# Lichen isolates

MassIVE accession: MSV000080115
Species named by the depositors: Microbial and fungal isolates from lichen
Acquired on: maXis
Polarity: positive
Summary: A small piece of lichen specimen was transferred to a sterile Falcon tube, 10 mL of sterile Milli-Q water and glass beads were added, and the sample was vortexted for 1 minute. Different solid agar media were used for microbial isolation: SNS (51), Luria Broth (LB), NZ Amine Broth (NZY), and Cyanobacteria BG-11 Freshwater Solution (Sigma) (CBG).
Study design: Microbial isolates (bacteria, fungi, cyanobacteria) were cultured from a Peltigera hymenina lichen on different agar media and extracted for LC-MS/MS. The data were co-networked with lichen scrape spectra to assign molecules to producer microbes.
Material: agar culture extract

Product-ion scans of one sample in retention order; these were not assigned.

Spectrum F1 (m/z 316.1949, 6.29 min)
++++ (>50%):
200.0932 314.1210
+++ (20-50%):
144.0251 183.1102 191.1111 194.0470 246.0851 271.1979 292.7982 299.1614

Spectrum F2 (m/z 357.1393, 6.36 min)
++++ (>50%):
179.0718 224.0866 242.1006 311.1212
+++ (20-50%):
183.0626 196.0954 197.0963 205.0986 305.1068 312.1253

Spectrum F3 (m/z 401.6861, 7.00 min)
++++ (>50%):
185.0896 321.1235 378.6730 379.1667 393.1588
+++ (20-50%):
137.0753 303.1016 306.1364 367.1240 384.1582

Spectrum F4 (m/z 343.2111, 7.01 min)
++++ (>50%):
111.0949 152.0873 177.1136 263.2430 265.1257 280.8092 293.0874 317.1509 327.2025 341.1865

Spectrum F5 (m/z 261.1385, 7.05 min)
++++ (>50%):
122.8320 138.0907 169.0259 171.0633 174.1382 188.9706 223.0202 245.0882 259.0007 259.1577

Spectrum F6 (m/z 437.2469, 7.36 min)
++++ (>50%):
151.0481 159.1100 219.0785 282.0709 324.8920 377.6873 406.8163 414.1309 414.1754 435.1154

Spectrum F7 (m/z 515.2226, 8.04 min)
++++ (>50%):
269.0995
++ (5-20%):
266.0906 270.1047 271.1085
+ (<5%):
55.0259 136.9443 258.7181 267.0954 298.1370 329.1094

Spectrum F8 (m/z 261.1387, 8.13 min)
++++ (>50%):
68.9122 108.0749 117.8368 181.0845 187.9103 199.0240 228.0322 229.1034 233.9062 251.1587

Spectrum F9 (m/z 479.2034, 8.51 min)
++++ (>50%):
251.0875
+++ (20-50%):
269.0949
++ (5-20%):
239.0975 251.1865 252.0889 297.1421 458.2321 461.1124 464.8038
+ (<5%):
238.1075

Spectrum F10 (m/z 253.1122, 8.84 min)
++++ (>50%):
235.0951 251.0884
++ (5-20%):
126.0378 157.1354 177.0974 184.9132 193.0939 203.9425 234.1165 237.1901

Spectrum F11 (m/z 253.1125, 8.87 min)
++++ (>50%):
251.0895
+++ (20-50%):
235.0950
++ (5-20%):
146.0392 148.9445 153.0482 158.0574 181.9963 189.0498 237.9883 249.0500

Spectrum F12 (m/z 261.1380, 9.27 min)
++++ (>50%):
121.0803 130.0624 154.9650 185.8807 189.8306 223.0172 226.1879 239.9507 240.0494 259.0598

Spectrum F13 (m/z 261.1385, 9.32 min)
++++ (>50%):
109.9098 163.0100 179.8921 180.9535 188.0878 201.0368 231.0197 233.0488 246.1595 250.1097

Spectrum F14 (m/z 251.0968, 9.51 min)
++++ (>50%):
62.0270 115.0770 122.9777 133.9566 151.1143 158.0925 193.9052 209.9436 216.1105 233.0459

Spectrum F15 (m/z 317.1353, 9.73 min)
++++ (>50%):
315.1783
+++ (20-50%):
128.1089 168.1243 171.1207 203.9855 264.0542 274.0468 293.9001 311.8145 315.1175

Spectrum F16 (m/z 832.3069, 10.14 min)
++++ (>50%):
669.2096
+++ (20-50%):
435.0745 467.1609 625.1810 670.2157 696.1234 731.2287 788.2631 804.3067 807.7195

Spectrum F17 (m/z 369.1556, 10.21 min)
++++ (>50%):
170.0615 182.0810 201.1126
+++ (20-50%):
144.0783 183.0848 212.1047 323.1462 324.1533 335.1382 341.1493

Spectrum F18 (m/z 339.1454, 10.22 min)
++++ (>50%):
253.0952
+++ (20-50%):
236.0709
++ (5-20%):
173.0655 208.0750 243.0620 252.9661 254.1006 306.0665 313.0943 322.1426

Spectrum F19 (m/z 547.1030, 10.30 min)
++++ (>50%):
274.0476 275.0540 276.0546
+++ (20-50%):
219.0990 262.0490 297.2447 429.1162 462.0441 527.9917 539.8752

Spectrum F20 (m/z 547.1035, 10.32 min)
++++ (>50%):
274.0477
+++ (20-50%):
275.0504
++ (5-20%):
414.0822 459.0644 466.0744 477.0710 485.3342 511.0625 530.0885 545.0668

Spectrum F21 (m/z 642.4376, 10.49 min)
++++ (>50%):
199.1813 286.1402 625.3973
+++ (20-50%):
201.1223 227.1754 268.2551 353.2151 354.1963 371.2280 626.3951

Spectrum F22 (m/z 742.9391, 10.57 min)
++++ (>50%):
382.9525 384.9490
+++ (20-50%):
383.9545
++ (5-20%):
250.0438 385.9476 386.9358 400.9684 402.9551 530.4652 560.9435

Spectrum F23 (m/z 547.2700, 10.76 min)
++++ (>50%):
189.1207 276.0660 294.8576 295.1481 460.0907 487.0891 494.0363 544.7506 545.0877 545.5778

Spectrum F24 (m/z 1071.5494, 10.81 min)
++++ (>50%):
547.2495
+++ (20-50%):
548.2531
++ (5-20%):
306.9032 480.0706 526.2823 544.2514 549.2629 651.1685 795.4651 1069.4033

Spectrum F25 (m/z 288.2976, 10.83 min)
++++ (>50%):
106.0874 187.0844 262.7452
+++ (20-50%):
83.0571 140.0667 153.1342 169.0333 172.7931 246.0091 248.9272

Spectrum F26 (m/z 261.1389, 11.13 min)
++++ (>50%):
70.0737 153.0263 176.0133 192.8812 211.0583 226.0264 237.0309 239.0760 259.0392 259.2026

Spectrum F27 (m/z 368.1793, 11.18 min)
++++ (>50%):
136.0738 182.0765 186.9943 188.0709 209.9026 220.0735 253.1360 264.0208 280.1189 353.1465

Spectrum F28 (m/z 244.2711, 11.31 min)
++++ (>50%):
97.9181 101.0066 130.9628 157.9648 168.0930 202.7987 225.1414 226.0801 226.2447 242.2853

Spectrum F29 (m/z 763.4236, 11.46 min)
++++ (>50%):
459.2228 632.3087 650.3135
+++ (20-50%):
460.2195 461.2309 633.3064 651.3196
++ (5-20%):
604.3151 719.3627 720.3719

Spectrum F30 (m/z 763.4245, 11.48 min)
++++ (>50%):
459.2199 632.3036 650.3188
+++ (20-50%):
460.2272 539.2843 604.3093 633.3047 651.3169
++ (5-20%):
415.1959 540.2886

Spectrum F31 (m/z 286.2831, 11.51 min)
++++ (>50%):
268.2610
+++ (20-50%):
269.2651
++ (5-20%):
58.0851 100.0806 104.0719 118.0806 140.1824 253.0740 268.2275 271.2890

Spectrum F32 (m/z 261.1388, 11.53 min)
++++ (>50%):
169.8936 174.9952 183.0287 194.9790 195.1179 236.7823 241.0491 258.2769 259.0576 259.2899

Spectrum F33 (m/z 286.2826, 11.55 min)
++++ (>50%):
268.2616
++ (5-20%):
100.0744 202.1413 217.1147 269.2076 269.2632 272.8482
+ (<5%):
195.1511 232.1226 249.1312

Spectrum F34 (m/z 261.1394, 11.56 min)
++++ (>50%):
213.0549 259.0597
+++ (20-50%):
80.9771 98.0775 157.0628 159.8663 173.0338 185.0563 208.0096 237.8890

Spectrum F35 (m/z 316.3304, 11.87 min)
++++ (>50%):
66.0447 106.0856 185.0077 282.2713 299.0798 300.2793
+++ (20-50%):
135.1223 140.9113 195.9111 266.0982

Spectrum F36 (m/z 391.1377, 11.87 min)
++++ (>50%):
125.1004 134.0465 258.1288 262.7969
+++ (20-50%):
91.1139 172.9476 182.0338 268.1768 303.9041 389.3094

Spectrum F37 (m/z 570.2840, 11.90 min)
++++ (>50%):
185.1189 258.2580 266.1050 443.1944 450.6924 467.4076 488.3470 510.5587 532.7039 543.2707

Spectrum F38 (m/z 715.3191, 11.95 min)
++++ (>50%):
239.0795 368.1183 537.2192 624.2480
+++ (20-50%):
213.1245 259.1476 260.0744 572.2743 625.2489 678.0823

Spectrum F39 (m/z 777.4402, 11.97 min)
++++ (>50%):
473.2347 664.3267
+++ (20-50%):
539.2840 646.3193 647.3203
++ (5-20%):
408.1901 474.2350 618.3275 648.3328 665.3349

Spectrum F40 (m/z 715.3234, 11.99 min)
++++ (>50%):
277.0789 368.1373 370.1517 624.2450
+++ (20-50%):
239.0850 318.1651 367.1368 625.2553 656.2297 657.2324

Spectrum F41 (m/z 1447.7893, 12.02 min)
++++ (>50%):
755.4330 756.4346
+++ (20-50%):
517.2996
++ (5-20%):
386.2066 499.2894 500.2862 518.3055 642.3373 727.4349 757.4377

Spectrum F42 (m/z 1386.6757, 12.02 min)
++++ (>50%):
346.1550 693.3191
+++ (20-50%):
347.1572 348.1694 694.3228
++ (5-20%):
318.1504 349.1706 695.3231 696.3353 755.4023

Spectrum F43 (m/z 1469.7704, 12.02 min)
++++ (>50%):
777.4171 778.4178
++ (5-20%):
779.4161
+ (<5%):
774.3995 777.3077 778.2811 780.4230 780.4891 781.4186 1145.2972

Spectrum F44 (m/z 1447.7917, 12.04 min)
++++ (>50%):
755.4317 756.4363
+++ (20-50%):
517.2990
++ (5-20%):
354.1919 499.2950 500.2990 518.3032 642.3613 757.4423 758.4407

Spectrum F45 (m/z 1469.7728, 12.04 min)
++++ (>50%):
777.4122
+++ (20-50%):
778.4176 779.4200
+ (<5%):
337.9391 672.0435 734.0627 776.9396 780.4233 780.4967 782.1713

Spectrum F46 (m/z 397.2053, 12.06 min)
++++ (>50%):
231.1038 332.1410 340.6571
+++ (20-50%):
196.0676 211.1076 211.1568 278.1210 348.6629 384.9441 395.2247

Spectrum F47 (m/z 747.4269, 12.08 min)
++++ (>50%):
473.2505 634.3276
+++ (20-50%):
212.1063 244.1714 376.1962 509.2639 513.1483 616.3148 618.2970 635.3185

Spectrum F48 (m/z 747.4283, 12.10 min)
++++ (>50%):
473.2352 616.3047 634.3171
+++ (20-50%):
396.1990 474.2333 512.6881 588.3237 617.3109 703.4003 737.2365

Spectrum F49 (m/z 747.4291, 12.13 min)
++++ (>50%):
473.2357 616.3097
+++ (20-50%):
265.1805 413.2607 474.2392 509.2683 617.3145 634.3176 635.3219 703.3867

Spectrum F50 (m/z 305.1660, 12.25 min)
++++ (>50%):
74.9040 172.8560 183.2118 201.9434 216.7866 242.8758 262.0296 292.1776 303.1690 303.2799

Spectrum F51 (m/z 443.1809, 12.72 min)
++++ (>50%):
171.9989 199.1701 233.0776 250.1442 304.0987 364.8063 387.1998 422.3602 423.3434 441.3275

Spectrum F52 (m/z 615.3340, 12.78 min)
++++ (>50%):
144.1048 221.0985 248.0588 290.8666 460.9291 571.3096 588.3387 595.2148 597.2963 600.2336

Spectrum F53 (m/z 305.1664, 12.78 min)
++++ (>50%):
63.9636 166.9803 209.0910 264.8989 285.9218 302.0168 303.1925
+++ (20-50%):
138.1235 211.0873 217.1448

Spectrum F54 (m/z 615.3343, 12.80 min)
++++ (>50%):
62.8921 252.1946 264.0959 365.1491 385.3459 474.0577 533.7750 562.0560 601.3941 613.3229

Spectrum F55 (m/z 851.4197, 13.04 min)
++++ (>50%):
437.1921
+++ (20-50%):
438.1971
++ (5-20%):
236.0633 429.2772 437.1170 437.2811 439.2086 693.5995 758.7476 773.8711

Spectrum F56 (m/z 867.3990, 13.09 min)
++++ (>50%):
453.1667
+++ (20-50%):
454.1716
++ (5-20%):
437.1933 455.1692
+ (<5%):
357.2061 401.8382 426.6590 438.1942 452.9070 729.7713

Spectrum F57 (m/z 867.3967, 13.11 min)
++++ (>50%):
453.1654
+++ (20-50%):
454.1706
++ (5-20%):
455.1633 456.1584
+ (<5%):
305.2489 346.6957 437.1862 452.0162 807.7935 825.0587

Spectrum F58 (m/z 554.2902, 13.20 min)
++++ (>50%):
179.9111 217.1449 307.8698 340.2191 438.2732 508.4437 526.2803 536.1972 543.8795 551.1539

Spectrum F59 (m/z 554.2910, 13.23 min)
++++ (>50%):
207.9789 239.1041 340.9723 349.8162 355.0433 404.7807 451.2513 509.9709 511.2797 526.2866

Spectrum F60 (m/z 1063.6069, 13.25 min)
++++ (>50%):
532.2935
+++ (20-50%):
533.2925
++ (5-20%):
213.1414 334.1571 435.5062 504.2898 505.3032 531.2916 534.2974 555.2828
